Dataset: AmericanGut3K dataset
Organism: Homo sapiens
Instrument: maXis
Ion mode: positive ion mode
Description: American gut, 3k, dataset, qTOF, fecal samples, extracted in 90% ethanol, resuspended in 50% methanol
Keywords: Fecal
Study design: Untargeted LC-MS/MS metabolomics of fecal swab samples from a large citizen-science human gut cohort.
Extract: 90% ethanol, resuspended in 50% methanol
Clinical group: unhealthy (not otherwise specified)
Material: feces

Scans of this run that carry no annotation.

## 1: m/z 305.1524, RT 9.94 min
87.9743   38 | 118.0656   33 | 151.0075   25 | 152.0065   36 | 168.0362   32 |
170.9593   24 | 190.0169   93 | 212.2344   51 | 213.2378   45 | 215.9867   22 |
246.1742   32 | 281.9958   56 | 303.1335   99 | 305.1552   999

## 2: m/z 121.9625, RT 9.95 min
121.9663   981 | 122.0758   512 | 122.0934   999

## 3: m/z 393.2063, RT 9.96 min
85.0275   90 | 87.9689   70 | 90.9604   58 | 90.9747   315 | 158.9632   160 |
162.0591   73 | 184.0212   61 | 224.1339   90 | 226.9530   151 | 254.0558   55 |
329.2140   70 | 333.1463   58 | 369.3756   154 | 391.1505   99 | 393.2095   999

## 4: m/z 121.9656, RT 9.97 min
103.9555   62 | 107.0617   72 | 121.9651   999

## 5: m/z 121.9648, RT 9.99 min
84.9183   132 | 93.0690   161 | 95.0817   138 | 108.0770   161 | 121.9658   999

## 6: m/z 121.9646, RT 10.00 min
83.0597   352 | 97.0742   180 | 121.9643   999

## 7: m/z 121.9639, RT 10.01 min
93.0663   155 | 121.9654   999

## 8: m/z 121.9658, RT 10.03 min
82.0662   69 | 121.9665   999

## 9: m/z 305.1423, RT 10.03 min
87.9753   337 | 91.0555   849 | 141.0459   287 | 147.0116   225 | 151.1256   250 |
155.9309   262 | 170.0267   999 | 191.0152   350 | 212.2336   637 | 236.0952   262 |
237.1393   312 | 238.1064   262 | 239.1776   325 | 266.1028   225 | 281.0355   250 |
303.1468   500

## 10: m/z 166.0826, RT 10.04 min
124.0859   999 | 125.0738   45 | 148.0839   75 | 149.0697   48

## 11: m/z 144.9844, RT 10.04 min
85.0382   43 | 121.9649   999 | 131.9597   246 | 144.9811   551

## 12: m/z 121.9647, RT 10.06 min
100.9484   175 | 121.9654   999

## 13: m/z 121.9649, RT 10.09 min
121.0685   233 | 121.9644   999 | 122.0698   216 | 122.0951   458

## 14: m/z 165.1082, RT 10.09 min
80.9458   76 | 83.0628   116 | 84.0382   47 | 107.0611   67 | 109.1066   49 |
122.0708   69 | 123.0514   89 | 124.0858   854 | 125.0802   138 | 135.1076   47 |
148.0872   205 | 149.0886   49 | 165.1104   999

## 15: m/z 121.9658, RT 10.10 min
106.0642   39 | 121.9654   999

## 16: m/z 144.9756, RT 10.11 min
121.9652   999 | 131.9608   316

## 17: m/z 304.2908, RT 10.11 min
87.9722   205 | 91.0525   289 | 104.0096   277 | 110.0663   265 | 151.0107   469 |
168.0345   602 | 170.0290   265 | 172.9868   301 | 175.1096   289 | 190.0201   999 |
191.0132   590 | 212.2360   241 | 227.0797   265 | 257.9943   193 | 302.2673   205

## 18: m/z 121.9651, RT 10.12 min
77.0352   68 | 95.0556   100 | 103.9524   110 | 121.9637   999

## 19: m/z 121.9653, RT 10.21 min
83.0571   45 | 84.0598   39 | 121.9650   999

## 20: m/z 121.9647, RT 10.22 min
103.9500   174 | 121.9637   999

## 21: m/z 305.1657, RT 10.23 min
90.9751   276 | 91.0531   301 | 147.9849   198 | 163.0889   189 | 168.0413   999 |
190.0234   267 | 191.0209   189 | 212.2357   474 | 213.2065   224 | 236.0079   138 |
249.0812   215 | 263.1139   138 | 303.1344   422 | 303.1548   370

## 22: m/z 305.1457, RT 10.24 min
90.9750   711 | 92.0564   461 | 104.0063   384 | 111.1163   480 | 134.1669   653 |
151.0153   768 | 155.9690   615 | 164.0874   538 | 168.0364   595 | 187.9888   442 |
190.0194   999 | 212.2359   999 | 213.2375   538 | 214.9986   307 | 218.0838   365 |
230.0132   327 | 258.0041   557 | 301.1631   422 | 303.1038   422 | 303.1367   845 |
303.3200   500

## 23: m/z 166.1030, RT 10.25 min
84.0442   82 | 124.0857   999 | 125.0829   99 | 148.0890   85 | 149.0821   81

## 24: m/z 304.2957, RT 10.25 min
87.9772   62 | 91.0546   112 | 98.0698   81 | 151.0129   95 | 155.9645   90 |
165.9169   56 | 168.0348   131 | 169.0347   62 | 170.0360   50 | 190.0152   227 |
215.0085   70 | 240.0203   98 | 248.1344   92 | 256.2631   112 | 302.3142   87 |
304.3001   999

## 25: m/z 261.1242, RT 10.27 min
90.9755   161 | 189.0834   46 | 190.9037   46 | 216.1400   88 | 219.7833   80 |
241.2694   54 | 261.1259   999

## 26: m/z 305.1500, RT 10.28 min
80.0476   173 | 80.9490   297 | 91.0538   999 | 104.0083   471 | 168.0337   239 |
171.0235   239 | 190.0209   314 | 212.2328   686 | 214.2314   173 | 259.9915   190 |
278.1438   149 | 291.9030   248 | 303.1469   793 | 303.1881   338 | 303.3077   190

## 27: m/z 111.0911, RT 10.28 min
94.0591   63 | 99.2555   58 | 99.6148   58 | 111.0901   999

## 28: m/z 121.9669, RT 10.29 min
82.0631   157 | 121.9646   999

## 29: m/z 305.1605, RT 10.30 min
87.9741   202 | 91.0465   220 | 151.0073   284 | 155.9628   257 | 187.0329   293 |
190.0256   247 | 212.2352   999 | 231.0816   302 | 235.0540   220 | 247.1653   266 |
258.0045   156 | 268.3004   174 | 303.1500   275

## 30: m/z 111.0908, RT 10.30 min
110.0694   261 | 111.0666   107 | 111.0906   999

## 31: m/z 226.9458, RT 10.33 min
90.9754   999 | 111.1171   71 | 142.9932   86 | 158.9374   49 | 158.9623   481 |
184.0238   68 | 185.2053   52 | 200.1301   108

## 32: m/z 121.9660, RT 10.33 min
82.0525   102 | 121.9661   999

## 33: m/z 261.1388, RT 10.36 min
90.9731   796 | 123.0789   343 | 126.0267   999 | 148.0775   343 | 158.9636   375 |
176.1158   390 | 177.1124   390 | 190.0859   500 | 193.0519   297 | 215.1145   406 |
219.1641   297 | 220.1112   421 | 243.1633   421

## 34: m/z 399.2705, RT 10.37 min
82.9451   48 | 162.9861   81 | 226.9506   54 | 233.0241   99 | 311.2858   54 |
331.0020   59 | 339.1839   51 | 358.9544   48 | 366.2050   48 | 373.2100   59 |
397.2513   64 | 397.3322   48 | 399.2680   999

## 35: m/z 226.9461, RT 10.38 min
90.9759   999 | 108.9867   89 | 148.0891   43 | 158.9647   257 | 187.1323   58

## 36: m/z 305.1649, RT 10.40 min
91.0547   999 | 104.0055   186 | 113.0577   262 | 150.9930   152 | 170.0255   237 |
171.9913   195 | 176.0916   161 | 190.0187   669 | 212.2398   796 | 214.0793   288 |
233.1308   237 | 234.1256   169 | 235.0944   288 | 246.1098   237 | 257.0903   161 |
258.0071   423 | 266.9738   186 | 303.1396   288

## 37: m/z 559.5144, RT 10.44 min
80.9490   444 | 99.0791   865 | 122.9323   532 | 124.0855   599 | 126.0665   710 |
162.9977   466 | 173.9874   532 | 184.8900   532 | 189.0755   577 | 190.8973   488 |
199.0343   488 | 216.9167   466 | 226.9407   510 | 233.0254   555 | 234.0275   843 |
258.0120   488 | 283.2680   754 | 311.2968   976 | 317.8665   621 | 323.9442   466 |
344.8961   444 | 355.0363   555 | 415.0261   821 | 471.0853   532 | 471.9106   621 |
515.3323   799 | 557.2069   621 | 557.3809   999

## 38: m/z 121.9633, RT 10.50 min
82.0532   92 | 83.0575   75 | 105.0706   89 | 121.9640   999

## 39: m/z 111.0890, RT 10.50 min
82.0496   50 | 111.0901   999
